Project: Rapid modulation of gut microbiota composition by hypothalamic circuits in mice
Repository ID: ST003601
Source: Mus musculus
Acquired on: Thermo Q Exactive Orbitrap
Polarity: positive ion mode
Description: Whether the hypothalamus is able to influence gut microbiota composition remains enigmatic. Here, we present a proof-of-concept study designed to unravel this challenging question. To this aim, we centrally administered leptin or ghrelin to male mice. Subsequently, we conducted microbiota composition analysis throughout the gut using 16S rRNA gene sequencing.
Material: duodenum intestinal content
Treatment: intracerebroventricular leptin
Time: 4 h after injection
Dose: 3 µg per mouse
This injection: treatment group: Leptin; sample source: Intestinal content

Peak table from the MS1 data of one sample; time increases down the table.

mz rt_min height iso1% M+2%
231.134 1.47 3.2e5 - -
455.322 1.47 2.7e5 - -
392.217 1.47 2.2e5 - -
200.128 1.47 1.6e5 - -
144.065 1.47 1.5e5 - -
152.070 1.47 1.2e5 - -
84.044 1.47 1.2e5 - -
304.174 1.47 5.9e4 - -
279.137 1.53 1.5e6 14 -
119.060 1.53 1.5e6 - -
149.074 1.53 1.3e6 - -
164.082 1.53 8.9e5 - -
372.249 1.53 7.4e5 - -
328.222 1.53 7.2e5 16 -
344.261 1.53 6.7e5 - -
80.049 1.53 5.8e5 - -
441.307 1.53 4.5e5 - -
330.147 1.53 3.9e5 - -
115.050 1.53 2.2e5 - -
260.149 1.53 1.7e5 - -
68.050 1.53 4.3e4 - -
443.286 1.58 8.4e5 - -
362.174 1.58 6.4e5 - -
325.212 1.58 6.1e5 - -
344.227 1.58 5.8e5 - -
358.233 1.58 5.5e5 - -
534.328 1.58 5.4e5 - -
401.238 1.58 4.1e5 - -
376.223 1.58 2.9e5 - -
457.301 1.58 2.8e5 - -
439.291 1.58 2.7e5 - -
81.042 1.58 8.2e4 - -
301.175 1.58 6.9e4 - -
388.254 1.64 5.1e5 - -
246.152 1.64 4.3e5 - -
302.171 1.64 3.0e5 - -
344.217 1.64 2.5e5 - -
126.091 1.64 2.4e5 - -
152.107 1.64 2.1e5 - -
406.233 1.64 2.0e5 - -
802.676 1.64 1.3e5 - -
357.111 1.69 1.5e6 - -
718.580 1.69 1.1e6 - -
427.291 1.69 1.1e6 - -
323.058 1.69 1.1e6 - -
139.050 1.69 1.0e6 - -
404.227 1.69 6.7e5 - -
187.108 1.69 6.2e5 - -
193.159 1.69 5.0e5 - -
256.102 1.69 4.8e5 - -
401.185 1.69 4.0e5 - -
299.139 1.69 3.7e5 21 -
455.286 1.69 3.0e5 - -
202.107 1.69 2.9e5 - -
373.221 1.69 2.8e5 26 -
400.243 1.69 2.6e5 - -
223.169 1.69 1.8e5 - -
135.117 1.69 1.3e5 - -
544.314 1.69 7.3e4 - -
373.106 1.69 7.0e4 - -
417.216 1.74 1.6e6 - -
243.101 1.74 6.3e5 - -
198.112 1.74 5.3e5 - -
484.363 1.74 4.1e5 30 -
348.158 1.74 2.4e5 - -
83.040 1.74 2.1e5 - -
484.311 1.74 2.0e5 - -
227.175 1.74 1.2e5 - -
328.186 1.74 1.0e5 - -
457.265 1.74 7.7e4 - -
318.173 1.74 6.1e4 - -
123.100 1.74 2.9e4 - -
346.197 1.80 9.0e5 - -
261.144 1.80 8.0e5 - -
533.325 1.80 7.3e5 - -
376.153 1.80 6.4e5 - -
432.280 1.80 4.9e5 - -
483.317 1.80 1.4e5 - -
532.280 1.80 8.2e4 - -
288.126 1.80 5.2e4 - -
177.066 1.85 1.4e6 - -
262.165 1.85 8.9e5 - -
178.089 1.85 8.4e5 - -
154.050 1.85 4.3e5 - -
245.149 1.85 3.5e5 - -
464.300 1.85 3.4e5 - -
482.330 1.85 2.5e5 - -
416.210 1.85 2.1e5 - -
326.207 1.85 2.0e5 - -
127.087 1.85 2.0e5 - -
316.132 1.85 1.8e5 - -
445.247 1.85 1.8e5 - -
390.169 1.85 1.0e5 - -
214.107 1.85 1.0e5 - -
546.310 1.85 9.6e4 - -
615.319 1.85 7.5e4 - -
102.055 1.85 7.3e4 - -
373.208 1.91 1.2e6 - -
403.201 1.91 7.3e5 - -
190.090 1.91 7.0e5 - -
